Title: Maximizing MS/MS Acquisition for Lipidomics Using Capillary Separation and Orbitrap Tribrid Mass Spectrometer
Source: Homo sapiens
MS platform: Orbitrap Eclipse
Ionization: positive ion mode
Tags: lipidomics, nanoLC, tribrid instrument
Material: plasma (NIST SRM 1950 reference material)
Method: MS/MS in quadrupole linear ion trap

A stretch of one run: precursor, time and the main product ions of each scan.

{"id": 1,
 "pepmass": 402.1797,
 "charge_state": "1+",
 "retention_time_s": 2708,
 "data": [[91.007, 14], [99.062, 100], [100.081, 38], [149.058, 18], [167.026, 14], [167.985, 16], [171.054, 21], [221.101, 26], [222.026, 50], [224.952, 72], [226.089, 66], [226.962, 13], [239.122, 43], [240.008, 41], [295.131, 19], [296.044, 72], [300.044, 39], [314.157, 19]]}

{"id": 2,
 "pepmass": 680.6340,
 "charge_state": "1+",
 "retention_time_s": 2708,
 "data": [[312.272, 29], [369.423, 4], [388.702, 8], [439.187, 5], [472.701, 7], [487.650, 6], [495.180, 17], [495.515, 12], [512.233, 4], [514.906, 5], [551.406, 40], [557.137, 6], [607.423, 33], [662.503, 12], [662.828, 7], [663.474, 14], [663.859, 6], [680.642, 100]]}

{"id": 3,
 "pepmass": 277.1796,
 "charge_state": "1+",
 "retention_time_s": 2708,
 "data": [[56.972, 73], [123.042, 16], [137.086, 22], [138.062, 14], [156.921, 17], [159.034, 25], [159.903, 16], [164.973, 19], [175.851, 14], [180.065, 19], [203.976, 20], [218.198, 18], [218.998, 15], [221.028, 17], [222.035, 62], [236.114, 100], [250.279, 17], [261.099, 17]]}

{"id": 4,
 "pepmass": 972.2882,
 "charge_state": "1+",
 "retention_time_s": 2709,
 "data": [[212.203, 20], [356.768, 70], [384.864, 100], [426.684, 42], [437.843, 18], [468.760, 32], [502.987, 18], [510.942, 51], [523.914, 48], [546.069, 18], [553.197, 26], [574.985, 38], [618.451, 20], [647.332, 27], [683.384, 28], [714.037, 19], [714.397, 23], [758.066, 23]]}

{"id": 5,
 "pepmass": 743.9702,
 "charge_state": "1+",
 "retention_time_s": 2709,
 "data": [[87.998, 45], [184.038, 46], [286.289, 100], [401.957, 11], [428.871, 12], [456.813, 14], [471.686, 24], [485.942, 14], [498.828, 26], [512.960, 14], [513.884, 31], [527.916, 17], [540.926, 55], [541.455, 10], [580.859, 13], [622.347, 14], [622.977, 48], [662.050, 20]]}

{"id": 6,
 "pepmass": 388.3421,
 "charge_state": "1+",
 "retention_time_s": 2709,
 "data": [[56.986, 12], [71.102, 16], [72.995, 5], [74.052, 6], [88.101, 7], [91.008, 9], [101.082, 22], [102.085, 7], [111.081, 53], [128.977, 100], [147.033, 45], [166.970, 5], [224.220, 4], [226.960, 6], [228.126, 5], [259.031, 4], [284.891, 13], [355.108, 20]]}

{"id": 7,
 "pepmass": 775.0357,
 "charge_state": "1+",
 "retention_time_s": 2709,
 "data": [[314.293, 56], [315.355, 100], [383.762, 34], [424.808, 9], [425.807, 33], [440.914, 10], [467.900, 25], [482.746, 21], [509.945, 53], [513.796, 32], [524.856, 9], [541.870, 31], [551.970, 14], [563.906, 13], [577.979, 28], [590.994, 9], [605.065, 25], [714.965, 31]]}

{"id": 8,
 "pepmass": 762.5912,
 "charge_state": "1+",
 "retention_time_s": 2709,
 "data": [[86.094, 6], [183.994, 100], [185.057, 29], [186.012, 10]]}

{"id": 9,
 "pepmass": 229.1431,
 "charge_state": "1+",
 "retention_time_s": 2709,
 "data": [[54.973, 13], [56.955, 10], [69.054, 28], [73.069, 5], [83.036, 8], [88.022, 13], [95.084, 9], [100.114, 100], [100.997, 5], [105.053, 6], [108.092, 8], [109.112, 6], [114.062, 13], [115.113, 9], [147.062, 6], [150.992, 6], [159.120, 5], [173.114, 6]]}

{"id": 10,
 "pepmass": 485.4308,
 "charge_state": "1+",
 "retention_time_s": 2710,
 "data": [[59.015, 100], [102.138, 37], [184.032, 7], [193.206, 6], [202.074, 24], [228.083, 5], [238.198, 4], [285.277, 5], [357.669, 16], [373.721, 18], [385.408, 9], [401.717, 17], [402.486, 3], [429.115, 4], [467.369, 5]]}

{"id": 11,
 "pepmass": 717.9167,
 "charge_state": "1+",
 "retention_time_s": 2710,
 "data": [[184.071, 33], [358.935, 42], [386.716, 62], [401.828, 32], [402.809, 29], [428.821, 81], [443.864, 46], [470.977, 73], [495.907, 32], [512.858, 100], [516.597, 27], [523.823, 28], [544.826, 34], [565.875, 26], [580.793, 59], [593.844, 31], [607.904, 58], [717.906, 42]]}

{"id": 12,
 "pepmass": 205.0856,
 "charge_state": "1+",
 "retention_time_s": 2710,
 "data": [[71.984, 26], [83.995, 20], [88.078, 48], [115.038, 28], [119.033, 57], [121.113, 38], [122.063, 24], [123.863, 22], [132.874, 25], [146.111, 28], [148.910, 50], [149.994, 100], [161.002, 20], [163.955, 35], [164.918, 31], [177.864, 59], [188.087, 47], [191.071, 39]]}

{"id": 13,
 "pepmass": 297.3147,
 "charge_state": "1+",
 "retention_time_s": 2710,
 "data": [[54.960, 15], [56.966, 17], [68.958, 23], [72.949, 17], [80.959, 20], [83.065, 10], [85.111, 12], [90.946, 39], [95.039, 13], [97.136, 18], [109.012, 11], [224.769, 18], [225.155, 17], [226.057, 20], [226.997, 100], [228.837, 10], [280.980, 12], [283.095, 14]]}

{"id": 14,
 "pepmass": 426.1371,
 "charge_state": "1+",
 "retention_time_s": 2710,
 "data": [[69.008, 5], [70.973, 6], [84.997, 5], [88.048, 12], [101.045, 24], [182.174, 5], [229.041, 85], [270.948, 70], [349.142, 16], [354.197, 5], [354.930, 6], [355.979, 100], [357.178, 8], [357.678, 5], [369.954, 10], [370.370, 5], [383.680, 65], [408.362, 5]]}

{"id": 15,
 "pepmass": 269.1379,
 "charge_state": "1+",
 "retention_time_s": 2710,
 "data": [[55.047, 34], [56.924, 36], [57.909, 10], [59.002, 7], [68.956, 8], [81.073, 9], [84.967, 10], [87.964, 8], [99.088, 100], [100.121, 40], [109.065, 9], [114.005, 7], [158.093, 20], [168.004, 8], [199.937, 6], [210.096, 7], [212.859, 7], [227.944, 10]]}

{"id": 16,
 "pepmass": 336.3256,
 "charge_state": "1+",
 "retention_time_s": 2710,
 "data": [[59.983, 36], [81.075, 70], [83.060, 100], [85.057, 36], [89.024, 38], [95.021, 96], [100.059, 40], [109.086, 91], [111.136, 75], [121.061, 41], [137.104, 44], [143.136, 39], [147.043, 41], [149.940, 73], [164.114, 42], [175.112, 39], [238.202, 42], [319.208, 90]]}

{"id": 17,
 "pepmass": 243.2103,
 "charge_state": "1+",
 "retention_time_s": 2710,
 "data": [[54.969, 69], [56.977, 82], [68.950, 33], [81.027, 76], [95.078, 73], [99.065, 34], [102.134, 66], [105.020, 38], [109.016, 60], [113.004, 100], [133.020, 31], [135.061, 64], [146.989, 87], [161.036, 38], [173.123, 39], [187.101, 65], [201.223, 37], [215.191, 44]]}

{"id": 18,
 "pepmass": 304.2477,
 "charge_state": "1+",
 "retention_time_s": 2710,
 "data": [[54.934, 4], [69.061, 44], [70.973, 4], [85.027, 4], [99.024, 9], [111.118, 100], [113.068, 22], [143.187, 4], [199.134, 3], [215.954, 4], [258.198, 3], [286.218, 5]]}

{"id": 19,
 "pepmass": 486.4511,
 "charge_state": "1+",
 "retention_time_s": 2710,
 "data": [[58.909, 11], [59.965, 100], [61.072, 13], [88.114, 8], [100.958, 7], [122.887, 5], [144.980, 7], [197.176, 6], [201.924, 7], [202.971, 22], [313.243, 7], [343.334, 8], [346.355, 14], [370.039, 7], [375.301, 8], [375.843, 6], [412.846, 7], [427.080, 10]]}

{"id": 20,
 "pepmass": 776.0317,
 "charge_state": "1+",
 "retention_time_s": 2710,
 "data": [[315.340, 12], [384.789, 45], [399.776, 20], [400.868, 14], [426.860, 61], [441.854, 29], [468.824, 58], [483.866, 42], [510.947, 100], [514.819, 70], [526.984, 19], [542.911, 55], [552.893, 19], [564.881, 18], [579.016, 45], [591.818, 13], [605.999, 53], [716.042, 68]]}

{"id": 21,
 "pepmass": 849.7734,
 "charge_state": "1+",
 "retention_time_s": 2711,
 "data": [[80.999, 14], [83.055, 7], [109.067, 7], [184.121, 11], [548.626, 7], [549.387, 21], [549.696, 15], [550.272, 30], [550.581, 27], [551.434, 14], [552.587, 22], [575.601, 32], [576.542, 100], [577.583, 18], [578.062, 7], [578.628, 42], [603.576, 6], [604.638, 9]]}

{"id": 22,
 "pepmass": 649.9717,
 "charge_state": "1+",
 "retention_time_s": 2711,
 "data": [[225.178, 16], [264.259, 11], [358.040, 16], [381.726, 15], [397.782, 25], [398.750, 12], [400.185, 14], [423.888, 26], [441.657, 28], [466.066, 12], [507.936, 49], [523.055, 13], [549.999, 100], [579.860, 13], [582.163, 21], [604.497, 14], [608.249, 12], [649.980, 29]]}

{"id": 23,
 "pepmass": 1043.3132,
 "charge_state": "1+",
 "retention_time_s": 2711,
 "data": [[356.834, 28], [384.838, 41], [400.048, 10], [403.750, 11], [426.820, 40], [440.971, 11], [441.969, 17], [468.821, 71], [483.970, 16], [502.470, 10], [510.920, 46], [524.995, 11], [525.917, 44], [526.341, 10], [553.030, 100], [584.968, 20], [606.934, 11], [698.927, 24]]}

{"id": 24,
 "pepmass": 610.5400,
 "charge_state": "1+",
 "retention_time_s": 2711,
 "data": [[71.043, 6], [73.041, 10], [102.039, 5], [220.914, 13], [239.079, 14], [284.897, 23], [285.224, 11], [299.076, 28], [311.246, 19], [339.194, 17], [346.258, 7], [354.993, 100], [426.838, 7], [451.680, 7], [462.742, 6], [468.747, 7], [575.475, 12], [576.495, 7]]}

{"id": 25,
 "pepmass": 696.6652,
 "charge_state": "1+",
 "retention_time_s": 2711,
 "data": [[175.156, 10], [369.400, 100], [386.650, 17], [427.744, 16], [428.840, 34], [429.232, 10], [470.715, 17], [471.179, 10], [485.720, 22], [512.885, 26], [526.892, 11], [527.527, 13], [528.093, 33], [554.923, 74], [555.312, 18], [559.899, 11], [586.956, 21], [679.575, 15]]}

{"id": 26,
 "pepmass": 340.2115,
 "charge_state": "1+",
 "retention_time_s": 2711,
 "data": [[54.942, 21], [57.023, 100], [83.107, 39], [84.092, 21], [88.079, 23], [97.025, 27], [100.114, 67], [111.105, 26], [147.169, 25], [164.993, 36], [182.236, 24], [210.174, 58], [213.042, 32], [221.100, 25], [227.168, 24], [249.069, 68], [267.147, 28], [277.040, 24]]}

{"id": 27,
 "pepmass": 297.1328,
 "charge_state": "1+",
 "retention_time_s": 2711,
 "data": [[56.958, 19], [69.073, 11], [71.051, 11], [73.052, 20], [74.911, 10], [81.023, 15], [83.087, 17], [91.000, 21], [93.052, 13], [95.089, 10], [97.055, 9], [111.012, 9], [225.062, 34], [226.009, 15], [227.048, 100], [228.960, 12], [280.937, 10], [282.937, 19]]}

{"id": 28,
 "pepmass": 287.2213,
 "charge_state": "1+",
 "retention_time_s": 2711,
 "data": [[56.976, 54], [68.997, 86], [81.116, 39], [95.014, 55], [99.057, 83], [107.117, 27], [109.134, 47], [111.062, 100], [121.075, 34], [125.094, 49], [147.064, 33], [149.115, 43], [160.902, 51], [163.126, 25], [171.047, 27], [175.035, 34], [227.098, 33], [269.054, 40]]}

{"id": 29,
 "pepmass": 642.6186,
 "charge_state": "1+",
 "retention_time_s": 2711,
 "data": [[73.979, 6], [85.014, 10], [111.117, 8], [135.044, 13], [146.991, 8], [161.050, 6], [165.180, 7], [175.047, 9], [188.960, 6], [215.123, 6], [243.109, 9], [285.215, 10], [341.217, 11], [369.303, 100], [371.222, 5], [426.431, 5], [455.004, 8], [607.563, 14]]}

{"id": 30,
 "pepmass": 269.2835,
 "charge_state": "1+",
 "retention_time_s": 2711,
 "data": [[54.914, 31], [56.989, 14], [69.069, 6], [70.962, 5], [81.040, 5], [83.056, 7], [85.065, 4], [95.066, 5], [97.073, 7], [99.083, 100], [109.119, 5], [111.029, 4], [121.108, 3], [123.155, 3], [125.076, 4], [209.100, 4], [213.154, 5], [251.130, 3]]}

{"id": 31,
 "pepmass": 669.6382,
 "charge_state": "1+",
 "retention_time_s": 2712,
 "data": [[81.017, 6], [95.106, 12], [109.091, 7], [111.113, 12], [122.983, 10], [133.083, 5], [135.134, 19], [147.075, 16], [161.041, 12], [193.042, 8], [230.049, 6], [244.245, 6], [369.257, 82], [369.806, 9], [370.351, 100], [371.372, 11], [372.415, 7], [651.590, 6]]}

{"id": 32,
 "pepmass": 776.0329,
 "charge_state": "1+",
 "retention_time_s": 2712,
 "data": [[386.779, 43], [428.998, 18], [442.859, 15], [443.771, 19], [470.869, 52], [484.872, 15], [485.870, 19], [497.926, 17], [512.909, 100], [516.564, 15], [516.940, 37], [528.822, 17], [544.929, 41], [566.794, 15], [581.066, 50], [593.945, 20], [608.089, 34], [718.022, 75]]}

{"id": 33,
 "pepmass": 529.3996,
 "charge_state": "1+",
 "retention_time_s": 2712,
 "data": [[85.116, 9], [102.060, 100], [104.064, 77], [184.046, 81], [511.324, 12], [511.776, 5]]}

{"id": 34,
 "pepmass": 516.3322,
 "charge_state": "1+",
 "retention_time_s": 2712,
 "data": [[85.039, 6], [88.054, 18], [89.022, 3], [102.041, 100], [119.131, 25], [127.034, 3], [134.979, 5], [355.327, 15]]}

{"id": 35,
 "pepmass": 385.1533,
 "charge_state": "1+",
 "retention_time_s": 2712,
 "data": [[73.044, 21], [91.089, 20], [149.001, 26], [150.934, 17], [167.106, 19], [221.956, 13], [223.176, 33], [224.877, 23], [225.178, 24], [226.012, 29], [226.953, 100], [229.114, 17], [239.060, 23], [240.976, 40], [297.028, 13], [299.001, 25], [300.964, 39], [358.889, 26]]}

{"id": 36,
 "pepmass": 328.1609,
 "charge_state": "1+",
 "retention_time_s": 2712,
 "data": [[56.999, 6], [67.004, 3], [70.997, 4], [72.977, 8], [90.945, 8], [94.978, 4], [98.979, 19], [102.135, 4], [109.002, 4], [154.132, 7], [221.157, 73], [225.026, 43], [229.037, 7], [233.914, 6], [239.015, 100], [251.993, 4]]}

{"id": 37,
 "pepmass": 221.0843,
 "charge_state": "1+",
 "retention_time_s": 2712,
 "data": [[56.990, 6], [73.049, 25], [74.992, 8], [90.958, 17], [93.107, 9], [95.041, 3], [121.090, 4], [139.045, 3], [148.959, 100], [177.048, 8], [209.001, 9]]}

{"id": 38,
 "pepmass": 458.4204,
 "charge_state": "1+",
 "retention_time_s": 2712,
 "data": [[74.022, 15], [88.091, 43], [102.123, 35], [108.911, 16], [123.071, 10], [127.072, 100], [152.950, 10], [199.125, 46], [202.043, 14], [202.788, 11], [203.151, 52], [308.363, 60], [311.150, 12], [335.377, 15], [387.208, 12], [410.652, 9], [422.716, 14], [440.535, 8]]}

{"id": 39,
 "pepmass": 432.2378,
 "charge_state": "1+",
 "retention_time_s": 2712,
 "data": [[73.929, 5], [80.902, 4], [99.027, 7], [102.056, 5], [107.103, 5], [119.064, 100], [128.932, 4], [133.020, 4], [135.009, 37], [150.881, 3], [159.127, 3], [202.097, 3], [281.348, 4], [344.229, 3], [345.952, 4], [361.968, 8]]}

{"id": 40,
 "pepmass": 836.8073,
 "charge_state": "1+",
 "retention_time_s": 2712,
 "data": [[71.067, 8], [83.080, 6], [85.033, 4], [86.014, 8], [95.082, 4], [97.115, 4], [184.076, 100], [184.992, 5], [537.416, 11], [537.780, 6], [549.332, 5], [551.536, 7], [563.504, 41], [564.017, 4], [577.554, 11], [653.521, 6], [653.855, 5], [777.542, 11]]}

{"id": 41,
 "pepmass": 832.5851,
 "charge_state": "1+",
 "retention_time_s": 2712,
 "data": [[86.067, 14], [146.935, 21], [184.064, 100], [285.081, 7], [299.093, 9], [354.907, 5], [355.279, 14], [358.998, 5], [385.080, 6], [510.578, 5], [550.978, 6], [573.774, 5], [627.579, 8], [649.575, 96], [650.054, 6], [650.390, 7], [717.670, 5], [773.550, 32]]}

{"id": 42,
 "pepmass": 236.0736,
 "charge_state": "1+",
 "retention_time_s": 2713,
 "data": [[55.989, 14], [56.903, 47], [57.961, 13], [58.917, 9], [74.088, 6], [77.035, 12], [95.122, 41], [102.096, 17], [104.058, 12], [105.036, 9], [133.012, 4], [135.009, 6], [140.897, 52], [159.112, 5], [170.933, 9], [179.090, 14], [180.097, 47], [219.001, 100]]}

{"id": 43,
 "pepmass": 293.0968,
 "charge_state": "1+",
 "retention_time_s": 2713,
 "data": [[55.030, 6], [56.993, 14], [58.975, 10], [69.044, 6], [70.965, 5], [83.057, 6], [95.016, 7], [97.043, 5], [101.043, 100], [105.142, 6], [108.980, 8], [122.950, 87], [137.000, 5], [149.072, 27], [197.184, 5], [208.936, 5], [250.982, 6], [275.033, 7]]}

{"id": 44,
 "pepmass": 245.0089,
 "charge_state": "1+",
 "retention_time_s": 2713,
 "data": [[55.007, 100], [55.977, 23], [56.982, 18], [83.034, 89], [84.073, 64], [99.100, 64], [111.002, 32], [118.998, 42], [121.160, 31], [124.954, 16], [133.110, 17], [143.155, 25], [144.972, 80], [160.887, 54], [162.940, 90], [216.755, 18], [217.062, 28], [227.131, 25]]}

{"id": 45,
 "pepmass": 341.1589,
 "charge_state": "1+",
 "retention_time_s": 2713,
 "data": [[54.932, 21], [56.923, 14], [69.061, 7], [70.974, 13], [72.920, 89], [74.933, 6], [81.100, 8], [83.108, 6], [91.074, 99], [95.105, 7], [97.013, 6], [99.044, 100], [109.023, 5], [111.061, 3], [123.074, 5], [149.103, 5], [323.314, 5], [325.045, 41]]}

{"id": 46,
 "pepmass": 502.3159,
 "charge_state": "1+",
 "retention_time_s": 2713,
 "data": [[74.020, 18], [88.111, 100], [119.111, 4], [133.118, 6], [247.087, 3], [308.324, 13], [361.236, 3], [381.368, 4], [467.940, 3], [484.558, 5], [485.158, 5]]}

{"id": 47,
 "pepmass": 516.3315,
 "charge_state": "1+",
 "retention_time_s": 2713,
 "data": [[73.066, 13], [85.099, 17], [102.133, 100], [109.117, 11], [119.095, 12], [135.076, 10], [135.976, 10], [149.141, 9], [221.107, 42], [224.962, 28], [227.080, 12], [239.095, 62], [295.208, 11], [328.206, 10], [356.151, 16], [358.949, 9], [475.269, 11], [499.323, 13]]}

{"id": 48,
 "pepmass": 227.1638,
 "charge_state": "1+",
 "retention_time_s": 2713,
 "data": [[54.989, 100], [69.003, 3], [72.981, 22], [83.055, 62], [100.066, 7], [121.145, 3], [209.125, 4]]}

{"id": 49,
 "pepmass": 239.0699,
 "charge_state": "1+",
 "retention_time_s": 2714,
 "data": [[44.933, 53], [56.938, 49], [58.964, 13], [70.978, 11], [73.026, 34], [81.098, 14], [85.112, 11], [89.038, 44], [91.043, 59], [95.045, 21], [105.030, 44], [109.018, 17], [123.101, 23], [133.039, 17], [136.970, 15], [165.101, 12], [197.003, 14], [221.081, 100]]}

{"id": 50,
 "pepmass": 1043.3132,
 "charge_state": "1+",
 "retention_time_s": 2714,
 "data": [[355.669, 19], [382.903, 14], [399.493, 10], [413.483, 10], [424.790, 16], [425.702, 23], [440.704, 12], [467.731, 24], [482.869, 17], [508.911, 25], [509.873, 33], [523.788, 16], [524.866, 52], [551.000, 26], [552.084, 100], [582.980, 12], [583.926, 31], [697.937, 25]]}

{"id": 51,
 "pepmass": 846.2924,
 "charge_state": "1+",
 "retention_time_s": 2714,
 "data": [[95.084, 16], [149.034, 25], [166.999, 15], [184.035, 21], [221.054, 88], [225.100, 74], [239.134, 100], [286.343, 58], [295.011, 40], [299.013, 49], [369.253, 12], [409.830, 15], [446.798, 15], [512.404, 11], [542.010, 11], [549.516, 13], [572.626, 17], [625.899, 16]]}

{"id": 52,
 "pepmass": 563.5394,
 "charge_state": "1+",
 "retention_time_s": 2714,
 "data": [[67.058, 7], [69.032, 19], [71.060, 28], [83.054, 30], [85.013, 23], [95.058, 10], [99.033, 5], [107.062, 5], [109.081, 7], [111.134, 10], [123.143, 5], [149.136, 4], [225.212, 4], [239.083, 4], [277.319, 5], [393.122, 5], [521.819, 4], [563.540, 100]]}

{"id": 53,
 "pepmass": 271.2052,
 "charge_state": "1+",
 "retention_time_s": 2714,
 "data": [[54.933, 31], [56.986, 72], [71.087, 53], [81.049, 44], [85.068, 30], [88.092, 41], [95.045, 64], [97.129, 43], [109.042, 39], [130.085, 32], [135.047, 41], [142.070, 100], [146.926, 41], [201.081, 36], [211.112, 30], [215.118, 30], [229.118, 54], [253.154, 42]]}

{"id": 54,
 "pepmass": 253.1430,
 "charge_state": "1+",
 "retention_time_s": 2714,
 "data": [[54.950, 17], [56.950, 45], [66.940, 17], [68.963, 26], [71.025, 19], [81.075, 24], [84.981, 20], [95.121, 41], [98.984, 87], [109.084, 24], [111.073, 17], [123.059, 35], [137.041, 18], [141.045, 51], [150.987, 26], [179.133, 48], [197.019, 100], [235.162, 16]]}

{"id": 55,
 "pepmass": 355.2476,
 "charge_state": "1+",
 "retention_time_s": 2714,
 "data": [[56.933, 31], [73.011, 75], [91.087, 66], [97.018, 5], [109.118, 5], [122.999, 6], [133.104, 4], [137.094, 5], [147.040, 6], [148.966, 6], [151.102, 5], [165.083, 10], [221.026, 8], [249.144, 23], [267.121, 14], [268.933, 15], [277.214, 12], [285.017, 100]]}

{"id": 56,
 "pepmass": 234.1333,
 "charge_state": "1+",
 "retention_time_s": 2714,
 "data": [[54.959, 15], [56.934, 14], [71.062, 10], [85.027, 4], [89.111, 7], [93.082, 8], [111.013, 55], [117.035, 8], [129.015, 7], [147.048, 6], [155.053, 78], [173.066, 99], [177.955, 5], [191.928, 4], [199.075, 18], [206.088, 9], [216.133, 4], [217.038, 100]]}

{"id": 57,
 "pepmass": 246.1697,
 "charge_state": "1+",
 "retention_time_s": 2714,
 "data": [[55.013, 13], [68.981, 83], [73.038, 20], [82.997, 23], [97.058, 12], [98.985, 20], [100.944, 9], [110.972, 20], [115.125, 100], [119.053, 12], [129.076, 11], [161.881, 17], [164.026, 9], [168.995, 11], [173.058, 9], [183.969, 10], [204.054, 14], [217.985, 15]]}

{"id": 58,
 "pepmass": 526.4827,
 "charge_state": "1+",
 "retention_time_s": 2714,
 "data": [[89.037, 15], [100.086, 100], [102.083, 30], [123.120, 8], [133.131, 15], [183.997, 11], [202.033, 13], [257.185, 7], [284.975, 10], [327.080, 11], [334.876, 25], [356.871, 11], [372.923, 7], [375.722, 29], [385.323, 10], [401.093, 18], [442.891, 7], [476.275, 17]]}

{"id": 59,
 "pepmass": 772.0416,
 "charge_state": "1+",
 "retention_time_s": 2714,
 "data": [[97.113, 9], [148.953, 15], [166.971, 28], [183.988, 29], [221.121, 82], [225.077, 55], [227.030, 12], [239.119, 100], [295.031, 34], [295.363, 20], [299.023, 41], [355.092, 10], [369.101, 45], [422.867, 9], [506.923, 26], [510.895, 14], [539.020, 13], [711.906, 9]]}

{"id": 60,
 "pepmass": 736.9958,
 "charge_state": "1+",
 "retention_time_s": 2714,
 "data": [[384.792, 71], [385.677, 19], [399.848, 17], [426.805, 39], [454.884, 18], [468.822, 59], [483.728, 19], [510.903, 47], [525.869, 34], [526.238, 19], [537.986, 40], [552.710, 23], [553.056, 69], [584.899, 26], [616.962, 23], [619.928, 67], [658.959, 100], [718.847, 28]]}

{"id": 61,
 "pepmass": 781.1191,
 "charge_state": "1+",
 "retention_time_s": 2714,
 "data": [[88.103, 94], [184.044, 100], [184.936, 20], [382.910, 13], [427.490, 9], [431.844, 11], [467.884, 31], [473.915, 14], [509.914, 15], [524.815, 28], [551.924, 25], [552.244, 22], [568.401, 12], [576.352, 15], [598.595, 45], [721.483, 22], [722.648, 69], [733.180, 11]]}

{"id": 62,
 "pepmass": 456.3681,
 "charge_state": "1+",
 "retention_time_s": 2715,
 "data": [[74.033, 36], [85.067, 8], [102.133, 100], [123.035, 4], [154.821, 4], [164.992, 6], [231.057, 15], [241.271, 3], [249.270, 4], [306.232, 6], [356.256, 4], [357.746, 5], [372.724, 4], [420.252, 4], [421.308, 4], [438.348, 9], [438.673, 5], [439.220, 3]]}

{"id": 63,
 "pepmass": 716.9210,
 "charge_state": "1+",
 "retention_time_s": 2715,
 "data": [[384.756, 23], [385.895, 73], [398.831, 26], [399.660, 29], [400.807, 23], [427.657, 93], [442.733, 23], [469.713, 59], [483.824, 21], [484.723, 31], [511.851, 100], [514.796, 23], [515.884, 33], [543.905, 28], [564.845, 20], [579.922, 70], [592.818, 20], [606.928, 41]]}

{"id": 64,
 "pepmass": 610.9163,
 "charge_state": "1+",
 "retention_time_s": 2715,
 "data": [[73.077, 11], [220.942, 12], [239.009, 18], [257.308, 12], [281.965, 10], [284.961, 13], [285.876, 12], [298.924, 12], [300.041, 19], [355.014, 69], [356.172, 100], [416.058, 12], [426.784, 18], [468.799, 10], [483.733, 14], [510.871, 19], [514.723, 12], [542.685, 11]]}

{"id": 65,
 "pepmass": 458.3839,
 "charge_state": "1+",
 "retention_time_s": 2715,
 "data": [[70.965, 17], [74.073, 14], [95.107, 9], [102.112, 25], [103.103, 16], [109.084, 9], [121.092, 9], [127.094, 100], [153.079, 10], [181.036, 27], [185.123, 27], [199.213, 15], [203.100, 55], [308.285, 56], [346.173, 8], [358.722, 12], [376.972, 10], [440.209, 8]]}

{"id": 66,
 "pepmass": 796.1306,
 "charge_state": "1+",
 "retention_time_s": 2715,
 "data": [[85.971, 7], [102.127, 100], [102.966, 16], [123.036, 11], [184.052, 55], [185.226, 17], [286.308, 7], [328.269, 7], [418.029, 9], [469.879, 7], [509.894, 16], [521.518, 8], [552.138, 10], [583.759, 21], [605.106, 8], [735.419, 7], [736.526, 8], [753.391, 7]]}

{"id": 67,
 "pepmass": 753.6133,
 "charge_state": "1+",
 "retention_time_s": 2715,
 "data": [[86.056, 4], [102.116, 4], [184.027, 100], [185.063, 27], [186.094, 12], [570.506, 7]]}

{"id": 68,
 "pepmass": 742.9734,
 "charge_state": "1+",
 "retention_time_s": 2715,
 "data": [[184.001, 28], [355.960, 11], [398.890, 20], [399.927, 10], [411.744, 47], [425.745, 16], [426.761, 22], [453.896, 47], [468.773, 38], [482.788, 15], [495.836, 40], [496.203, 10], [510.836, 67], [524.945, 19], [538.015, 100], [577.913, 18], [619.018, 17], [619.837, 73]]}

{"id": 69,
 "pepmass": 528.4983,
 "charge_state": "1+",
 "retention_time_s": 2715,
 "data": [[85.117, 9], [86.048, 7], [102.067, 100], [103.053, 24], [104.047, 38], [184.068, 58], [511.459, 13]]}

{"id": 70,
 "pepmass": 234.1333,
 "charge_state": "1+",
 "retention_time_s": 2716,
 "data": [[56.927, 93], [81.071, 4], [95.130, 7], [101.038, 7], [107.018, 4], [123.039, 11], [132.954, 3], [137.105, 3], [147.073, 3], [149.120, 5], [151.116, 4], [161.132, 3], [175.194, 4], [179.088, 100], [189.048, 4], [193.090, 5], [217.124, 5], [219.114, 4]]}

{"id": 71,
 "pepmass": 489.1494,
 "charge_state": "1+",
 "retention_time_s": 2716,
 "data": [[73.056, 32], [74.027, 63], [75.096, 18], [104.995, 100], [119.095, 48], [122.979, 77], [328.384, 38], [358.757, 16], [361.017, 22], [377.036, 31], [400.813, 43], [401.162, 54], [410.984, 49], [411.333, 47], [414.876, 21], [418.964, 71], [422.404, 15], [471.365, 23]]}

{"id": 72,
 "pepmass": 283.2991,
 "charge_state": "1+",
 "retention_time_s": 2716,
 "data": [[54.938, 11], [88.092, 38], [142.069, 100]]}

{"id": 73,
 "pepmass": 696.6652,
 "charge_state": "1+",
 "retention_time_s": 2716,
 "data": [[102.053, 12], [369.430, 34], [370.369, 43], [370.805, 13], [380.972, 10], [443.734, 10], [471.790, 14], [511.908, 10], [513.877, 17], [514.236, 12], [514.654, 20], [528.932, 18], [556.020, 100], [560.865, 12], [564.574, 12], [587.753, 9], [591.925, 17], [661.747, 18]]}

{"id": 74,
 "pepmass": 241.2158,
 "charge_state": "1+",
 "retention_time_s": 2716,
 "data": [[54.962, 59], [56.943, 76], [68.986, 100], [73.026, 42], [81.026, 34], [83.021, 67], [85.079, 35], [95.061, 37], [97.042, 36], [98.961, 44], [100.037, 35], [105.117, 71], [111.043, 49], [113.985, 48], [139.070, 37], [156.997, 44], [213.038, 47], [223.045, 76]]}
